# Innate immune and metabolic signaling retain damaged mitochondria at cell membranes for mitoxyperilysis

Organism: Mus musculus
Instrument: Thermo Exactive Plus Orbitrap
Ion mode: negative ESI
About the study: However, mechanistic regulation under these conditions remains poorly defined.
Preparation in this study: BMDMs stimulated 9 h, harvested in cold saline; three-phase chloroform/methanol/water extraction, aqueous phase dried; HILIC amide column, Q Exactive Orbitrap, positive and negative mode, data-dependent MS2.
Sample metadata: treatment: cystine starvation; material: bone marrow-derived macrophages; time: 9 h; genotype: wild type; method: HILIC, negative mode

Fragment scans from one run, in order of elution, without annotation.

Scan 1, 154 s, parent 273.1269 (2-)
strong (>30%): 96.9601 273.1272 449.2945
medium (5-30%): 450.2982
weak (<5%): 91.6332 152.9865 183.1393 199.1342 255.1240

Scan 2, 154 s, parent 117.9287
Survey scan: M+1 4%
strong (>30%): 117.9287
medium (5-30%): 100.9259
weak (<5%): 53.0435 58.9941 85.0557

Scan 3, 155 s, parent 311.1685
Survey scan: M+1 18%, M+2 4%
strong (>30%): 311.1688
weak (<5%): 183.0121

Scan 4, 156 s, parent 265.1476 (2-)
strong (>30%): 96.9601 99.0451 265.1479
medium (5-30%): 59.0133 91.6338 145.0295
weak (<5%): 91.6311 110.7720 134.2938 155.4147 207.1550 210.9235 227.6978 245.1575

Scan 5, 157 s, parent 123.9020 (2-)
strong (>30%): 123.9021
weak (<5%): 50.7712 63.2988 77.0230 83.9143 85.5848 86.9309 92.2703 93.1572 120.0966 139.5954 140.7652 143.1714 143.6785

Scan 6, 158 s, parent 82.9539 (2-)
strong (>30%): 82.9539
weak (<5%): 66.9588

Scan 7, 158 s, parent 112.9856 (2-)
strong (>30%): 68.9953
medium (5-30%): 112.9857

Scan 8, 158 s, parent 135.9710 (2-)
strong (>30%): 135.9711
medium (5-30%): 80.9650 109.9422
weak (<5%): 52.2503 53.7408 65.8161 74.8053 83.9714 93.3018 105.9604 106.8313 118.7983 151.2873

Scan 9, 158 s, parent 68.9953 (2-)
strong (>30%): 68.9953
weak (<5%): 68.9559

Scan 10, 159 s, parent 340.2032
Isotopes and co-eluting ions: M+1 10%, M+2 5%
strong (>30%): 340.2036
weak (<5%): 50.0493 60.9079 84.0870 88.9004 138.0272 145.9313 147.1097 331.7807

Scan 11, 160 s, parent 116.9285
strong (>30%): 116.9286
medium (5-30%): 99.9258

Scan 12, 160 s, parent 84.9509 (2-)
strong (>30%): 84.9510
weak (<5%): 68.9558

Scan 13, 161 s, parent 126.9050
strong (>30%): 126.9051
weak (<5%): 126.9289

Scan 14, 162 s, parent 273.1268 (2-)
strong (>30%): 96.9601 273.1270 449.2945
medium (5-30%): 183.1393 255.1241 450.2977
weak (<5%): 114.9930 148.0309 159.0663 199.1342 228.6312 235.0294 448.8976 470.8793

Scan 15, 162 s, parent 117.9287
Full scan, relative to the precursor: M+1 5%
strong (>30%): 117.9288
medium (5-30%): 100.9259
weak (<5%): 78.9747 86.0729

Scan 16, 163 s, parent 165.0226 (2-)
strong (>30%): 96.9601 165.0228
weak (<5%): 79.9570 95.9522

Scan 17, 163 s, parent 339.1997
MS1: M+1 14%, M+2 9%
strong (>30%): 339.2003
weak (<5%): 59.0018 77.1064 115.0676 127.9462 174.8369 183.0130 193.2083 230.1803 253.8689 253.8870 262.8052 267.8867 333.3895

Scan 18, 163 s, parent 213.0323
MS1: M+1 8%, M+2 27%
strong (>30%): 213.0327
medium (5-30%): 96.9601 185.0375
weak (<5%): 69.0659 74.8785 79.9570 191.1405

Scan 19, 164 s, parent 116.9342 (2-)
strong (>30%): 99.9258

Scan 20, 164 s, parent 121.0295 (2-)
strong (>30%): 121.0296
weak (<5%): 54.4714 57.0111 67.8604 77.6151 79.6098 79.7330 96.6764 102.9028 130.1225 138.9927 139.3999

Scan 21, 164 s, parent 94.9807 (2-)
strong (>30%): 94.9808
medium (5-30%): 79.9571
weak (<5%): 51.6118 54.2412 65.2467 67.0297 76.3364 76.9697 81.0226 85.5910 92.9451 97.6327 109.7018 114.5422

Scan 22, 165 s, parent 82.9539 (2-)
strong (>30%): 82.9539
weak (<5%): 66.9588

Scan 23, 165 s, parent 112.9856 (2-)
strong (>30%): 68.9953
medium (5-30%): 112.9856

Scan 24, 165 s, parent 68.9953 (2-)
strong (>30%): 68.9953
weak (<5%): 65.1818

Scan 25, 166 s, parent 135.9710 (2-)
strong (>30%): 135.9711
medium (5-30%): 80.9649 109.9421
weak (<5%): 73.6429 79.9570 96.5942 105.9605 143.0664 148.1799

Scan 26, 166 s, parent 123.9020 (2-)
strong (>30%): 123.9021
weak (<5%): 51.1418 53.2622 55.6047 56.5456 60.6466 63.0729 64.3039 80.5947 81.8840 91.6330 113.0660 117.7620

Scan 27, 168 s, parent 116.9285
strong (>30%): 116.9286
medium (5-30%): 99.9258

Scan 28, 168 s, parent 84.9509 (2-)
strong (>30%): 84.9510
weak (<5%): 68.9558

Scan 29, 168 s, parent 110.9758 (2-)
strong (>30%): 110.9757
medium (5-30%): 79.9571
weak (<5%): 80.9648 95.9344 95.9520

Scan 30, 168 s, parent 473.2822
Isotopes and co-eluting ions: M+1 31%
strong (>30%): 473.2826
weak (<5%): 132.1544 205.1601 343.3849 396.2285

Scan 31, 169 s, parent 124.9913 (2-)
strong (>30%): 96.9601 124.9914
weak (<5%): 52.6106 58.3506 58.4398 64.1598 69.6246 73.2415 81.1589 91.6337 95.9345 96.9931 99.2202 137.5968

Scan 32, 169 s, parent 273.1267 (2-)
strong (>30%): 96.9601 273.1267 449.2935
medium (5-30%): 157.9434 183.1391 255.1237
weak (<5%): 56.2986 63.2369 99.3149 139.0419 167.0616 231.3376 279.6235 404.9315

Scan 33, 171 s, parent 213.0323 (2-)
strong (>30%): 213.0326
medium (5-30%): 96.9601 185.0375
weak (<5%): 79.9570 91.6328 104.3387 130.8392 141.7241 167.3489 168.8446 170.5910 177.7436 198.4387 227.2662

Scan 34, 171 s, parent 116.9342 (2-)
strong (>30%): 99.9258

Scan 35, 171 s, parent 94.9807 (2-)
strong (>30%): 94.9808
medium (5-30%): 76.9697 79.9571
weak (<5%): 55.2551 57.6506 63.8413 64.9356 67.0297 76.5844 76.8326 86.0869

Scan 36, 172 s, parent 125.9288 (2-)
strong (>30%): 125.9289
weak (<5%): 55.6105 64.3495 73.7350 74.7007 76.9888 88.7538 97.5495 97.9594 102.0658 121.8330 122.4107 123.5162 139.8046

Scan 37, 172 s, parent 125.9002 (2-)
strong (>30%): 125.8999
weak (<5%): 57.4232 60.0256 62.3449 64.5515 67.3807 83.9464 90.8809 98.0848 107.2051 108.9486 123.0285 123.1805 133.2408

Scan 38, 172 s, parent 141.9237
strong (>30%): 99.9258 109.9340 141.9239
weak (<5%): 55.9809

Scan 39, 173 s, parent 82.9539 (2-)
strong (>30%): 82.9539
weak (<5%): 66.9588

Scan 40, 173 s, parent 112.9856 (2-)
strong (>30%): 68.9953
medium (5-30%): 112.9856
weak (<5%): 81.9530

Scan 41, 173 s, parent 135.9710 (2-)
strong (>30%): 135.9710
medium (5-30%): 80.9649 109.9420
weak (<5%): 105.9604

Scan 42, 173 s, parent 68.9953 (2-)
strong (>30%): 68.9953
weak (<5%): 50.4346 71.1814 71.6677 80.7540 82.4603 82.6868 83.1612 85.0795 85.1446

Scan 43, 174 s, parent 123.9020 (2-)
strong (>30%): 123.9021
weak (<5%): 53.8417 56.3875 59.4356 65.5725 66.6276 73.6247 75.2578 78.0022 90.5038 91.6337 100.4005 104.0595

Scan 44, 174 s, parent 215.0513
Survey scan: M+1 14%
strong (>30%): 215.0514
weak (<5%): 52.8968 71.1009 87.9156 99.9164 115.1313 140.9226 159.1656 160.1388 172.9783 187.0347

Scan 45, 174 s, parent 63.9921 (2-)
strong (>30%): 63.9921
weak (<5%): 84.0751 84.4724

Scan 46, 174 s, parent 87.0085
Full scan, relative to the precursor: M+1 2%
strong (>30%): 61.2518 61.7577 63.7485 67.7426 78.7865 87.0086

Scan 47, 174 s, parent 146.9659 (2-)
strong (>30%): 61.9878
weak (<5%): 50.2711 55.2258 58.4668 62.8850 71.7147 72.1452 83.1826 90.9995 95.5007 103.9849 109.6695 117.3864 127.5376

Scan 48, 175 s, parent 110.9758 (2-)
strong (>30%): 110.9758
medium (5-30%): 79.9571
weak (<5%): 80.9649 95.9522

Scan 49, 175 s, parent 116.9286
strong (>30%): 116.9286
medium (5-30%): 99.9258
weak (<5%): 73.0290

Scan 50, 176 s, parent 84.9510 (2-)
strong (>30%): 84.9510
weak (<5%): 68.9559

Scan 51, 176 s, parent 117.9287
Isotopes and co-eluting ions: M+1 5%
strong (>30%): 117.9288
medium (5-30%): 100.9260
weak (<5%): 74.0929 81.0585 95.1217

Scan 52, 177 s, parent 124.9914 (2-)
strong (>30%): 96.9601 124.9915
weak (<5%): 52.1302 53.8158 56.3454 57.4821 58.0023 79.9569 81.1904 91.6339 98.0959 102.9221 130.1369 140.0658

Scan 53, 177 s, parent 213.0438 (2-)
strong (>30%): 96.9601 213.0441
medium (5-30%): 149.0610 185.0376
weak (<5%): 62.8137 110.0851 112.2503 151.7535 172.1906 176.4778 177.3531 220.5747 227.8279 234.4714

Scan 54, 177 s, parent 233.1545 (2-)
strong (>30%): 233.1547
medium (5-30%): 141.0015
weak (<5%): 62.8434 68.4487 83.0232 87.1118 108.0216 133.3616 155.9888 165.2406 170.4811 175.5252 181.6837 204.0422

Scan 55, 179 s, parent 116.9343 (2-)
strong (>30%): 99.9258

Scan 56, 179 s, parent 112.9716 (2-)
strong (>30%): 68.9953 112.9716
medium (5-30%): 81.9529
weak (<5%): 97.9481

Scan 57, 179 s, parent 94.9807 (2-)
strong (>30%): 94.9808
medium (5-30%): 79.9571
weak (<5%): 50.1266 50.2014 54.3747 61.5298 64.8518 76.3156 76.9698 90.3195 90.3224 98.1867

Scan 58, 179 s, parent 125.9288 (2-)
strong (>30%): 125.9289
weak (<5%): 53.2689 57.9814 60.9435 72.1308 78.6620 87.4829 91.6331 95.6588 96.2057 98.8084 138.5694 139.4691 140.3988

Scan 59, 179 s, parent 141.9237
strong (>30%): 99.9258 109.9340 141.9239
weak (<5%): 57.0789 104.0461

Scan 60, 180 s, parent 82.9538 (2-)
strong (>30%): 82.9539
weak (<5%): 66.9588

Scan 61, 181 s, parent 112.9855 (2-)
strong (>30%): 68.9953
medium (5-30%): 81.9528
weak (<5%): 82.9607 91.6321 97.9482

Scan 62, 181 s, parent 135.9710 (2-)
strong (>30%): 135.9711
medium (5-30%): 80.9650 109.9420
weak (<5%): 105.9605 146.8656

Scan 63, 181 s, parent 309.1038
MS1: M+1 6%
strong (>30%): 161.0245 162.0279 163.0292 252.0697 309.1039
medium (5-30%): 57.0340 58.0373 250.0635 251.0670
weak (<5%): 59.0383 118.0380 224.0795 225.0833 265.1145

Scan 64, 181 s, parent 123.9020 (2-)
strong (>30%): 123.9021
weak (<5%): 54.3969 55.5005 61.0180 63.9854 74.3288 76.3668 79.0355 108.4474 132.5406

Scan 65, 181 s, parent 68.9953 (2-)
strong (>30%): 68.9953
weak (<5%): 52.1539 55.5068 57.3400 64.3719 64.4554 76.5000 76.9536 80.4886 86.4993 88.3883

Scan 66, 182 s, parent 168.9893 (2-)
strong (>30%): 168.9896
medium (5-30%): 63.7294 96.9601 110.9758 121.0288 123.7466 125.0446 125.0972 125.9491 134.8656 136.9556 145.8694 165.5270 187.0513

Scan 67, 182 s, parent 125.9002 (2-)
strong (>30%): 125.8999
weak (<5%): 53.9463 57.8586 61.4367 68.3969 78.5836 79.6006 83.8303 90.4484 99.6440 106.7546 113.2390 121.8014 130.4021

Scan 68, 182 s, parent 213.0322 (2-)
strong (>30%): 96.9600 213.0327
medium (5-30%): 91.9685 141.2093 180.4771 185.0372 186.4125 200.8260 222.3591 224.3524
weak (<5%): 53.5822 60.9941 62.7543 64.4277

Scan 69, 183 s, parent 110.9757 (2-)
strong (>30%): 110.9758
medium (5-30%): 79.9571
weak (<5%): 80.9649 95.9522

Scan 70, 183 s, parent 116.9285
strong (>30%): 116.9286
medium (5-30%): 99.9258

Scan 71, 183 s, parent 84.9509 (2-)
strong (>30%): 84.9510
weak (<5%): 68.9558

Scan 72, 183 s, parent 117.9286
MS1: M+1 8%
strong (>30%): 117.9288
medium (5-30%): 100.9259

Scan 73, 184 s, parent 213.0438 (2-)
strong (>30%): 96.9600 213.0442
weak (<5%): 87.2348 91.6323 106.3459 113.9074 125.8237 149.2304 149.6045 158.4898 171.0201 176.8756 181.5164 185.0372

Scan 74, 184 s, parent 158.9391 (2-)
strong (>30%): 114.9494 116.9286 158.9393
medium (5-30%): 99.9257 123.9021
weak (<5%): 52.4525 60.5471 66.7920 75.2661 105.6722 109.3104 115.5598 123.9249 147.3082

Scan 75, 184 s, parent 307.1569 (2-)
strong (>30%): 161.0246 250.0636
medium (5-30%): 57.0340
weak (<5%): 117.0346 223.0765

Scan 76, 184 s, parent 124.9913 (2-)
strong (>30%): 96.9601 124.9915
weak (<5%): 51.2456 54.0353 54.4895 54.6745 56.7572 64.8084 78.4237 79.8999 85.2623 96.5003 98.7422 110.8123

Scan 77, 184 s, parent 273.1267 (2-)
strong (>30%): 96.9601 273.1271 449.2929
medium (5-30%): 64.2859 75.7916 86.1670 183.1390 189.0107 218.7694 255.1238 283.0850 410.6595 478.8595 524.0985

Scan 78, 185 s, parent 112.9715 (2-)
strong (>30%): 112.9716
medium (5-30%): 68.9953 81.9529
weak (<5%): 82.9607 97.9481

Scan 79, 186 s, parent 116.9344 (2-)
strong (>30%): 99.9258

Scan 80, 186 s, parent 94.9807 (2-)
strong (>30%): 94.9808
medium (5-30%): 79.9571
weak (<5%): 50.8076 55.8393 56.1195 67.5205 67.8371 70.7229 74.4691 78.7097 81.6262 86.9558 99.9315 104.5656

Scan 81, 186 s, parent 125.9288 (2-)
strong (>30%): 125.9289
weak (<5%): 63.9595 66.5295 75.4122 85.4690 91.6323 95.5554 100.0621 112.8679 117.1102 117.1812 123.7445 131.2724 139.7803

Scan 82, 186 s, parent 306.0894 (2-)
strong (>30%): 161.0245 250.0635
medium (5-30%): 91.6317 91.6343 97.6197 106.9003 119.8211 122.9531 146.1724 219.1444 264.6145 275.1729 279.5234 285.6107

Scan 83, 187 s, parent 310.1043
strong (>30%): 162.0278 163.0293 252.0695 253.0723 310.1065
medium (5-30%): 57.0340 58.0373 59.0383 161.0246 164.0320 251.0673
weak (<5%): 54.0715 55.0165

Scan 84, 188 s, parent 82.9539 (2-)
strong (>30%): 82.9539
weak (<5%): 66.9588

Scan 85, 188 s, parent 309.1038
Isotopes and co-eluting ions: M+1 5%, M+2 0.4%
strong (>30%): 161.0245 162.0279 163.0292 252.0696 309.1038
medium (5-30%): 57.0340 58.0374 250.0637 251.0669
weak (<5%): 59.0382 117.0347 118.0380 224.0798 225.0828

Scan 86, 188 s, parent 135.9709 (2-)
strong (>30%): 135.9711
medium (5-30%): 80.9649
weak (<5%): 105.9605 109.9420

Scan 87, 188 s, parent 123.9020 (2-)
strong (>30%): 123.9021
weak (<5%): 56.8134 67.2204 68.1823 75.4517 80.0041 88.9613 99.2308 102.8842 106.2243 111.1077 125.4926 134.5991

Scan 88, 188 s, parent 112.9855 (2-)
strong (>30%): 68.9953 81.9529
medium (5-30%): 97.9481
weak (<5%): 82.9608 95.9523

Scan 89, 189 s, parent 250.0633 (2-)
strong (>30%): 91.6331 250.0636
medium (5-30%): 62.6608 91.4203 99.7361 121.0574 125.8533 127.1400 167.4321 170.9561 183.4712 193.6735 195.2114 255.0473

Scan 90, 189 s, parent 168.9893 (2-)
strong (>30%): 168.9895
medium (5-30%): 54.7669 60.3379 69.1199 78.9715 91.6330 94.2905 101.6185 106.7701 110.1192 120.9506 127.5799 135.6116 165.0549

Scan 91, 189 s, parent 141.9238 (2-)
strong (>30%): 99.9258 109.9339 141.9238
weak (<5%): 55.9863 58.0409 64.3602 65.4950 67.3191 72.5929 80.9771 94.5780 100.2257 111.5673 150.3153
